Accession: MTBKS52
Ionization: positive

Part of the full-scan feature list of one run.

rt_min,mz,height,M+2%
7.41,130.972,4.3e1,-
7.42,185.991,1.5e1,-
7.43,112.018,3.3e1,-
7.43,100.513,1.9e1,-
7.43,115.971,1.7e1,-
7.45,186.960,2.5e1,-
7.47,171.994,1.1e1,-
7.47,565.322,9.1e0,-
7.47,165.991,8.1e0,-
7.48,323.091,6.0e1,-
7.50,166.141,1.3e1,-
7.51,128.956,3.3e1,-
7.52,182.988,1.6e1,-
7.53,267.075,3.7e1,-
7.53,1097.569,4.1e1,-
7.53,389.176,3.7e1,-
7.53,661.503,1.8e1,-
7.53,427.166,1.5e1,-
7.54,489.362,5.8e1,-
7.54,607.472,4.4e1,-
7.54,259.217,2.6e1,-
7.54,151.118,2.6e1,-
7.54,710.421,2.0e1,-
7.54,589.462,1.9e1,-
7.54,725.388,1.2e1,-
7.54,111.082,1.1e1,-
7.54,330.269,1.1e1,-
7.55,376.317,4.5e1,-
7.55,133.105,4.4e1,-
7.55,167.147,3.0e1,-
7.55,301.259,2.9e1,-
7.55,596.304,2.9e1,-
7.55,151.112,2.4e1,-
7.55,1100.570,2.2e1,-
7.56,362.302,5.3e1,-
7.56,481.327,3.5e1,-
7.56,313.254,1.9e1,-
7.56,253.088,1.7e1,-
7.56,678.232,1.0e1,-
7.57,125.101,1.4e1,-
7.57,257.231,1.3e1,-
7.57,383.168,1.0e1,-
7.58,613.306,5.4e1,-
7.58,115.969,1.8e1,-
7.58,100.510,9.0e0,-
7.59,196.152,3.3e1,-
7.59,155.001,2.4e1,-
7.59,211.135,1.4e1,-
7.59,384.170,1.5e1,-
7.59,139.991,1.3e1,-
7.59,769.375,9.1e0,-
7.60,718.431,4.4e1,-
7.60,171.106,2.0e1,-
7.62,112.021,2.5e1,-
7.64,137.134,2.5e1,-
7.64,603.335,1.6e1,-
7.64,271.091,5.0e1,-
7.64,119.092,2.4e1,-
7.64,121.112,2.1e1,-
7.65,600.330,3.9e1,-
7.65,481.330,2.0e1,-
7.65,121.104,1.6e1,-
7.65,107.089,1.5e1,-
7.65,105.073,1.4e1,-
7.66,135.121,4.1e1,-
7.66,496.228,1.4e1,-
7.66,112.967,1.1e1,-
7.67,133.109,3.1e1,-
7.67,201.012,2.0e1,-
7.67,143.965,1.0e1,-
7.68,119.089,1.9e1,-
7.71,280.110,1.2e1,-
7.72,269.089,5.0e1,-
7.72,239.075,1.1e1,-
7.73,111.525,1.3e1,-
7.75,155.007,3.3e1,-
7.75,135.125,1.2e1,-
7.75,145.940,1.3e1,-
7.77,853.229,1.2e1,-
7.78,238.072,4.8e1,-
7.78,119.094,9.1e0,-
7.79,467.286,1.1e1,-
7.81,169.982,1.5e1,-
7.82,524.260,1.1e1,-
7.83,241.896,1.4e1,-
7.83,143.965,1.4e1,-
7.84,110.021,2.6e1,-
7.86,602.358,5.9e1,-
7.86,100.514,2.1e1,-
7.86,111.988,1.5e1,-
7.86,680.285,3.2e1,104
7.86,258.232,1.7e1,-
7.86,617.225,1.5e1,-
7.87,684.272,2.5e1,-
7.87,273.232,2.3e1,-
7.87,1223.579,1.7e1,-
7.87,623.291,1.3e1,-
7.87,643.253,1.2e1,-
7.88,513.293,4.9e1,-
7.88,505.286,4.3e1,-
7.88,127.043,1.1e1,-
7.88,112.957,9.1e0,-
7.89,679.274,3.5e1,-
7.89,565.311,2.7e1,-
7.89,603.356,2.2e1,-
7.89,585.333,1.1e1,-
7.90,547.301,5.3e1,-
7.90,566.313,1.7e1,-
7.91,299.250,4.7e1,-
7.91,529.281,2.4e1,-
7.91,738.179,1.6e1,-
7.91,113.021,1.0e1,-
7.92,155.004,3.5e1,-
7.92,620.230,1.1e1,-
7.93,114.971,8.1e0,-
7.94,130.972,3.9e1,-
7.94,485.304,3.0e1,-
7.95,159.972,1.1e1,-
7.96,679.275,2.9e1,-
7.97,273.227,1.3e1,-
7.97,636.249,2.7e1,-
7.97,608.313,1.4e1,-
7.98,284.250,1.5e1,-
7.99,557.177,3.0e1,-
7.99,880.308,1.9e1,-
8.00,169.983,1.6e1,-
8.00,885.252,1.4e1,-
8.02,682.290,1.5e1,-
8.03,241.896,1.5e1,-
8.03,637.256,1.6e1,-
8.04,110.023,2.9e1,-
8.04,547.288,2.0e1,-
8.04,115.970,1.3e1,-
8.05,100.512,1.7e1,-
8.06,641.267,1.1e1,-
8.07,529.276,1.0e1,-
8.07,312.126,9.1e0,-
8.08,149.028,1.9e1,-
8.08,102.096,2.6e1,-
8.08,112.960,1.2e1,-
8.09,467.292,1.0e1,-
8.10,186.961,3.2e1,-
8.10,143.965,1.0e1,-
8.11,128.957,4.7e1,-
8.12,182.991,3.9e1,-
8.13,111.522,1.4e1,-
8.13,115.967,1.5e1,-
8.15,149.032,9.1e0,-
8.19,155.009,4.3e1,-
8.19,100.513,2.3e1,-
8.19,112.964,1.3e1,-
8.23,201.015,2.5e1,-
8.23,111.989,1.9e1,-
8.25,228.202,2.7e1,-
8.25,241.889,1.5e1,-
8.26,128.956,3.3e1,-
8.28,130.973,4.1e1,-
8.28,182.985,2.9e1,-
8.28,185.992,1.5e1,-
8.28,144.990,9.1e0,-
8.30,143.965,1.3e1,-
8.30,112.961,9.9e0,-
8.30,142.972,9.2e0,-
8.33,145.939,9.1e0,-
8.34,139.994,2.1e1,-
8.34,565.313,1.1e1,-
8.34,139.966,8.7e0,-
8.35,186.967,4.5e1,-
8.35,171.996,1.4e1,-
8.36,547.293,1.8e1,-
8.37,102.096,2.2e1,-
8.40,184.989,1.1e1,-
8.41,111.525,1.1e1,-
8.41,1461.593,9.0e0,-
8.44,497.318,1.8e1,-
8.45,155.003,3.3e1,-
8.45,265.119,1.4e1,-
8.47,169.985,1.5e1,-
8.47,112.966,1.4e1,-
8.50,139.992,1.8e1,-
8.51,115.971,1.8e1,-
8.51,114.976,1.1e1,-
8.53,100.513,2.0e1,-
8.55,130.970,3.2e1,-
8.55,169.981,1.4e1,-
8.55,142.970,1.1e1,-
8.55,337.278,1.0e1,-
8.57,155.003,3.9e1,-
8.63,144.993,9.1e0,-
8.66,156.004,1.0e1,-
8.67,182.989,2.9e1,-
8.70,128.958,4.5e1,-
8.71,303.902,1.2e1,-
8.71,102.020,8.5e0,-
8.73,111.987,2.3e1,-
8.74,137.969,1.1e1,-
8.75,112.968,1.3e1,-
8.76,182.990,3.4e1,-
8.76,111.524,1.4e1,-
8.77,102.095,3.1e1,-
8.77,143.964,1.4e1,-
8.78,100.511,2.1e1,-
8.79,139.992,2.1e1,-
8.80,186.966,3.4e1,-
8.81,158.008,1.2e1,-
8.82,111.989,2.2e1,-
8.83,201.016,3.0e1,-
8.85,130.971,3.3e1,-
8.85,169.989,8.1e0,-
8.85,303.893,9.1e0,-
8.88,111.984,1.5e1,-
8.88,337.285,1.0e1,-
8.89,111.522,1.0e1,-
8.90,159.975,1.1e1,-
8.90,115.972,2.0e1,-
8.91,130.974,3.9e1,-
8.91,155.003,3.5e1,-
8.92,110.022,3.1e1,-
8.92,241.896,2.2e1,-
8.93,102.101,2.2e1,-
8.93,111.991,1.4e1,-
8.93,143.967,1.3e1,-
8.94,112.961,1.1e1,-
8.97,446.271,1.2e1,-
8.98,468.256,1.4e1,-
8.99,405.223,4.9e1,-
8.99,433.245,4.8e1,-
8.99,102.096,2.8e1,-
8.99,115.968,1.4e1,-
9.00,139.993,1.7e1,-
9.00,434.258,1.4e1,-
9.00,143.963,1.2e1,-
9.00,811.316,1.0e1,-
9.01,425.143,3.3e1,-
9.01,796.363,2.4e1,-
9.01,475.269,3.9e1,-
9.01,281.106,3.8e1,-
9.01,201.012,2.9e1,-
9.01,147.068,1.3e1,-
9.02,182.984,2.8e1,-
9.02,489.120,2.7e1,-
9.02,323.048,1.6e1,-
9.02,111.522,1.3e1,-
9.03,467.238,5.2e1,-
9.03,419.237,4.1e1,-
9.03,475.259,3.2e1,-
9.03,321.053,1.8e1,-
9.04,155.004,2.9e1,-
9.04,106.079,2.1e1,-
9.04,420.245,9.8e0,-
9.05,410.180,3.1e1,-
9.05,139.988,2.1e1,-
9.05,827.287,1.3e1,-
9.07,488.283,2.3e1,-
9.07,417.237,9.1e0,-
9.08,122.074,1.1e1,-
9.10,433.251,5.4e1,-
9.10,369.182,2.9e1,-
9.11,111.989,1.8e1,-
9.11,366.065,1.3e1,-
9.12,267.133,5.2e1,-
9.12,106.075,9.1e0,-
9.12,790.396,4.1e1,-
9.14,185.987,1.6e1,-
9.14,143.967,1.5e1,-
9.14,169.984,1.3e1,-
9.16,267.129,4.9e1,-
9.16,114.975,9.1e0,-
9.17,139.992,2.1e1,-
9.18,410.176,2.9e1,-
9.18,795.335,1.3e1,-
9.19,433.257,5.1e1,-
9.22,115.970,1.9e1,-
9.23,128.956,4.0e1,-
9.23,111.989,1.5e1,-
9.24,158.008,1.0e1,-
9.25,158.969,6.0e1,-
9.26,281.109,2.4e1,-
9.26,201.014,2.4e1,-
9.26,169.985,1.4e1,-
9.26,147.073,1.4e1,-
9.26,111.524,1.3e1,-
9.26,101.071,8.1e0,-
9.27,155.007,3.3e1,-
9.28,110.021,2.6e1,-
9.29,143.963,1.5e1,-
9.30,158.965,5.5e1,-
9.31,182.990,3.0e1,-
9.31,186.964,3.0e1,-
9.32,185.987,1.4e1,-
9.32,113.017,1.0e1,-
9.34,158.006,1.2e1,-
9.36,110.023,3.1e1,-
9.38,155.003,3.2e1,-
9.38,140.997,1.1e1,-
9.39,128.957,4.4e1,-
9.41,186.962,3.2e1,-
9.41,185.991,1.4e1,-
9.41,165.992,8.1e0,-
9.42,159.973,9.1e0,-
9.43,115.969,1.7e1,-
9.45,111.522,1.4e1,-
9.47,201.016,2.1e1,-
9.47,185.995,1.7e1,-
9.47,111.990,1.4e1,-
9.47,142.965,1.3e1,-
9.47,113.017,9.1e0,-
9.48,184.988,1.4e1,-
9.49,112.966,1.0e1,-
9.50,182.985,3.4e1,-
9.53,172.004,1.1e1,-
9.53,100.021,9.1e0,-
9.56,140.998,1.4e1,-
9.56,130.975,3.0e1,-
9.57,186.963,3.0e1,-
9.57,112.964,1.0e1,-
9.58,155.006,3.4e1,-
9.58,182.992,2.1e1,-
9.59,158.012,1.1e1,-
9.60,130.972,3.5e1,-
9.60,158.005,9.1e0,-
9.61,201.013,2.1e1,-
9.61,115.965,1.6e1,-
9.61,194.118,8.4e0,-
9.64,102.096,1.8e1,-
9.65,275.211,1.7e1,-
9.67,155.002,2.8e1,-
9.70,113.019,1.2e1,-
9.71,112.964,1.6e1,-
9.72,128.959,3.5e1,-
9.72,130.972,2.9e1,-
9.72,113.971,5.9e1,-
9.72,186.960,3.0e1,-
9.72,201.015,1.7e1,-
9.72,185.986,1.0e1,-
9.75,183.088,3.9e1,-
9.76,113.023,1.2e1,-
9.76,112.523,1.1e1,-
9.81,143.967,1.6e1,-
9.83,158.967,5.1e1,-
9.83,115.968,1.5e1,-
9.83,183.086,2.7e1,-
9.83,139.992,2.5e1,-
9.87,111.985,1.6e1,-
9.87,112.963,1.0e1,-
9.89,184.990,1.9e1,-
9.89,130.970,2.3e1,-
9.90,110.023,3.2e1,-
9.90,100.013,1.1e1,-
9.90,107.073,8.5e0,-
9.91,139.992,2.4e1,-
9.93,113.969,5.8e1,-
9.94,415.227,4.7e1,-
9.94,101.077,1.0e1,-
9.95,460.280,3.9e1,-
9.96,186.964,2.6e1,-
9.97,102.096,1.8e1,-
9.98,415.220,5.5e1,-
9.99,100.512,2.8e1,-
10.00,185.990,1.3e1,-
10.00,128.961,3.7e1,-
10.00,184.987,2.3e1,-
10.00,201.017,2.2e1,-
10.03,155.005,3.0e1,-
10.04,128.956,2.4e1,-
10.05,159.973,1.4e1,-
10.05,318.307,2.1e1,-
10.06,135.123,1.0e1,-
10.08,159.978,9.1e0,-
10.09,201.015,1.9e1,-
10.10,110.020,2.4e1,-
10.10,241.900,1.5e1,-
10.12,337.249,4.2e1,-
10.12,130.974,2.5e1,-
10.13,100.016,8.1e0,-
10.15,347.311,1.7e1,-
10.16,366.655,2.4e1,-
10.16,346.303,5.7e1,-
10.16,571.245,1.8e1,-
10.17,360.322,3.3e1,-
10.17,128.959,2.5e1,-
10.17,733.301,2.1e1,-
10.18,366.154,4.6e1,-
10.18,677.396,4.4e1,-
10.18,135.125,1.9e1,-
10.18,706.843,1.9e1,-
10.18,404.355,1.3e1,-
10.18,406.190,1.2e1,-
10.19,261.232,6.1e1,-
10.19,335.272,5.8e1,-
10.19,366.160,5.2e1,-
10.19,460.271,3.3e1,-
10.19,704.330,3.1e1,-
10.19,704.840,2.3e1,-
10.20,705.838,2.6e1,-
10.20,279.238,1.1e1,-
10.22,705.349,3.6e1,-
10.22,701.357,3.0e1,-
10.22,660.382,4.7e1,-
10.22,415.224,3.8e1,-
